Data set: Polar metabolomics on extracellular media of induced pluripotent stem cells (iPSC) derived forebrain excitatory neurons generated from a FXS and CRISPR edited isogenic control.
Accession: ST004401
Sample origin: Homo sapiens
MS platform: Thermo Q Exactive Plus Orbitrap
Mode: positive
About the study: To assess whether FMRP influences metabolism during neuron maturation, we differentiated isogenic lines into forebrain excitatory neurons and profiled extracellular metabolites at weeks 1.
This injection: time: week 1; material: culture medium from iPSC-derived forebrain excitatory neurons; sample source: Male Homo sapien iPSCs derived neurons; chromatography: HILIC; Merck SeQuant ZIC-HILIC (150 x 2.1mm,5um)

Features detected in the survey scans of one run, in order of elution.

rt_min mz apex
6.04 115.050 7.0e4
6.06 130.065 4.0e5
6.06 543.151 1.8e5
6.06 154.053 1.3e5
6.06 203.223 9.8e4
6.06 754.238 9.4e4
6.06 243.053 8.5e4
6.06 383.217 8.5e4
6.06 128.107 7.8e4
6.06 201.087 7.7e4
6.06 123.067 5.9e4
6.09 190.107 4.0e5
6.09 172.097 3.0e5
6.09 155.118 2.6e5
6.09 148.097 1.9e5
6.09 406.167 1.7e5
6.09 206.094 1.7e5
6.09 213.123 1.4e5
6.09 118.082 1.3e5
6.09 152.082 1.3e5
6.09 226.118 1.3e5
6.09 220.133 1.2e5
6.09 203.081 1.1e5
6.09 128.090 8.3e4
6.09 103.087 6.3e4
6.09 509.141 6.3e4
6.09 263.102 5.4e4
6.09 270.217 5.3e4
6.09 216.123 5.2e4
6.11 494.158 2.1e5
6.11 156.991 1.7e5
6.11 202.108 1.3e5
6.11 418.112 1.3e5
6.11 487.147 9.4e4
6.11 159.149 9.2e4
6.11 161.092 8.5e4
6.14 236.073 2.3e5
6.14 121.040 8.2e4
6.14 158.986 6.5e4
6.14 197.129 5.0e4
6.16 172.116 3.2e5
6.16 157.076 2.7e5
6.16 175.087 1.7e5
6.16 168.150 1.3e5
6.16 251.054 1.2e5
6.16 302.121 1.2e5
6.16 135.092 1.1e5
6.16 200.184 1.0e5
6.16 87.056 8.3e4
6.16 460.148 7.4e4
6.16 245.056 7.4e4
6.16 155.081 6.8e4
6.16 261.031 6.7e4
6.16 176.066 4.9e4
6.16 104.037 4.2e4
6.18 156.077 3.4e5
6.18 86.061 2.8e5
6.18 74.061 2.0e5
6.18 153.102 1.7e5
6.18 102.092 1.3e5
6.18 187.108 9.7e4
6.18 122.097 9.6e4
6.18 169.097 8.2e4
6.18 191.081 6.0e4
6.18 195.113 5.2e4
6.18 423.182 4.5e4
6.21 112.051 3.0e5
6.21 148.043 1.1e5
6.21 138.055 1.1e5
6.21 222.112 8.6e4
6.21 226.107 5.5e4
6.21 219.080 4.1e4
6.23 206.025 2.0e5
6.23 173.071 1.9e5
6.23 122.071 1.7e5
6.23 266.074 1.5e5
6.23 145.076 1.2e5
6.23 168.077 1.0e5
6.23 405.199 9.4e4
6.23 150.103 8.7e4
6.23 126.055 7.4e4
6.23 234.185 6.8e4
6.23 165.077 5.3e4
6.23 231.134 5.2e4
6.23 100.051 4.7e4
6.23 164.128 3.9e4
6.23 289.053 3.9e4
6.26 111.092 4.2e5
6.26 190.051 2.9e5
6.26 199.087 1.9e5
6.26 223.075 1.8e5
6.26 216.066 1.8e5
6.26 146.081 1.5e5
6.26 136.022 1.5e5
6.26 151.098 1.3e5
6.26 207.107 1.2e5
6.26 129.066 1.2e5
6.26 232.040 1.1e5
6.26 110.060 1.0e5
6.26 184.072 9.9e4
6.26 250.093 9.3e4
6.26 108.069 9.2e4
6.26 139.098 8.9e4
6.26 244.092 8.8e4
6.26 167.154 7.9e4
6.26 84.056 7.7e4
6.26 124.041 7.7e4
6.26 268.104 6.8e4
6.26 181.108 6.6e4
6.26 84.045 6.3e4
6.26 284.197 5.9e4
6.26 185.107 5.4e4
6.26 180.138 4.5e4
6.26 234.057 4.5e4
6.26 169.108 4.4e4
6.26 178.072 4.3e4
6.28 110.072 3.5e5
6.28 277.199 2.0e5
6.28 137.082 1.5e5
6.28 160.060 8.9e4
6.28 122.081 7.9e4
6.28 88.113 7.4e4
6.28 144.927 5.8e4
6.28 138.091 4.4e4
6.28 154.134 3.3e4
6.30 183.092 3.4e5
6.30 109.076 2.8e5
6.30 140.082 2.3e5
6.30 99.056 2.1e5
6.30 144.102 2.1e5
6.30 143.082 1.9e5
6.30 139.123 1.5e5
6.30 76.076 1.5e5
6.30 139.087 1.4e5
6.30 163.098 1.2e5
6.30 149.082 1.1e5
6.30 148.087 1.0e5
6.30 141.051 9.0e4
6.30 89.071 7.4e4
6.30 428.275 7.2e4
6.30 168.113 6.9e4
6.30 178.098 5.7e4
6.30 178.108 5.6e4
6.30 202.922 5.0e4
6.30 137.984 4.7e4
6.30 130.098 4.7e4
6.30 174.055 4.3e4
6.30 279.093 3.5e4
6.33 113.071 4.0e5
6.33 145.134 3.9e5
6.33 162.112 3.7e5
6.33 202.180 2.2e5
6.33 164.067 1.8e5
6.33 85.077 1.8e5
6.33 101.071 1.5e5
6.33 188.128 1.4e5
6.33 114.066 1.4e5
6.33 154.097 1.2e5
6.33 329.064 1.1e5
6.33 166.097 1.1e5
6.33 204.066 1.1e5
6.33 125.038 8.8e4
6.33 150.077 8.8e4
6.33 212.033 7.8e4
6.33 185.071 7.8e4
6.33 213.066 7.0e4
6.33 175.098 6.8e4
6.33 114.128 6.8e4
6.33 149.071 6.5e4
6.33 165.102 6.5e4
6.33 137.071 6.2e4
6.33 589.193 5.8e4
6.33 144.113 5.5e4
6.33 174.112 5.0e4
6.33 115.964 5.0e4
6.33 163.087 5.0e4
6.33 212.139 4.6e4
6.35 100.112 3.6e5
6.35 145.097 1.7e5
6.35 141.066 1.5e5
6.35 330.061 1.1e5
6.35 89.108 1.1e5
6.35 128.082 9.7e4
6.35 193.118 8.9e4
6.35 215.081 7.2e4
6.35 167.082 6.3e4
6.35 142.098 5.8e4
6.35 191.093 4.8e4
6.38 136.087 1.8e5
6.38 117.103 1.1e5
6.38 161.096 9.9e4
6.38 123.067 6.2e4
6.38 209.128 5.3e4
6.38 165.113 4.7e4
6.38 147.092 4.4e4
6.38 446.168 3.6e4
6.40 294.599 1.9e5
6.40 125.108 1.8e5
6.40 220.040 1.0e5
6.40 147.055 7.7e4
